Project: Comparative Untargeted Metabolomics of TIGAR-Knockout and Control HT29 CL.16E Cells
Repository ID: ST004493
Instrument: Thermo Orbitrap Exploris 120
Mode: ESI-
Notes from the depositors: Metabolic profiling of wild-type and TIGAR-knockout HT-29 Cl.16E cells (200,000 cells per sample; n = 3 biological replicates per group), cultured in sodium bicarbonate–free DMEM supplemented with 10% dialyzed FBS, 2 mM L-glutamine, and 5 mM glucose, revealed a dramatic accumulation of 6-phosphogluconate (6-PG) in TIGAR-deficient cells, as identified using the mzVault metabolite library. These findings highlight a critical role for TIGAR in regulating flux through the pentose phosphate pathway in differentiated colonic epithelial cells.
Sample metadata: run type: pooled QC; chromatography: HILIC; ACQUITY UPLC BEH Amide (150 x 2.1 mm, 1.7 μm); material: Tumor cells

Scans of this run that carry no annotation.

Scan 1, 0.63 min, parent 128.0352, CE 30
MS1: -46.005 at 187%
 Product m/z   Relative %
-------------------------
     126.905          100
     126.880            1
     126.874            1
     126.943            1

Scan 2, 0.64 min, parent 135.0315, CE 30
 Product m/z   Relative %
-------------------------
     109.942          100
     118.968            2

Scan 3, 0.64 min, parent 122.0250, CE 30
 Product m/z   Relative %
-------------------------
     122.024          100
      94.981           65
      41.999           56
      81.046           50
      61.988           49
      79.957           46
      81.953           43
      67.018           29
      78.967           29
      78.034           23

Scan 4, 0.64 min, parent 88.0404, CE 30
 Product m/z   Relative %
-------------------------
      88.040          100
      41.999           53
      44.014           48
      49.039           46

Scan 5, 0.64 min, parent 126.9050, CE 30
 Product m/z   Relative %
-------------------------
     126.905          100
     126.880            1
     126.944            1
     126.929            1
     126.873            1

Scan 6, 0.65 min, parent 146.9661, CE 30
 Product m/z   Relative %
-------------------------
      61.988          100
      66.010            3
     146.965            2
      92.013            2

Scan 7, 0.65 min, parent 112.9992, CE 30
 Product m/z   Relative %
-------------------------
      68.996          100
      41.999            4
      40.019            3

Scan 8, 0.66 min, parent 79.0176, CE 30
 Product m/z   Relative %
-------------------------
      79.018          100
      76.037           18
      70.554           16
      77.459           16
      47.406           15
      48.772           14

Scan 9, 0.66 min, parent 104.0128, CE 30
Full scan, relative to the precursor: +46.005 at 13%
 Product m/z   Relative %
-------------------------
     104.013          100
      59.014           65
      60.009           60
      76.007           20
      45.921           17

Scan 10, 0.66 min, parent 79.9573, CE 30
 Product m/z   Relative %
-------------------------
      79.957          100
      40.626           12
      40.019           11

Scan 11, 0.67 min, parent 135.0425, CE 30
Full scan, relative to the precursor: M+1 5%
 Product m/z   Relative %
-------------------------
     109.942          100
     135.042            4
      66.010            4
      93.021            3
     108.031            3

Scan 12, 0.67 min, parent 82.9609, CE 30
 Product m/z   Relative %
-------------------------
      82.954          100
      82.975            1
      82.029            1
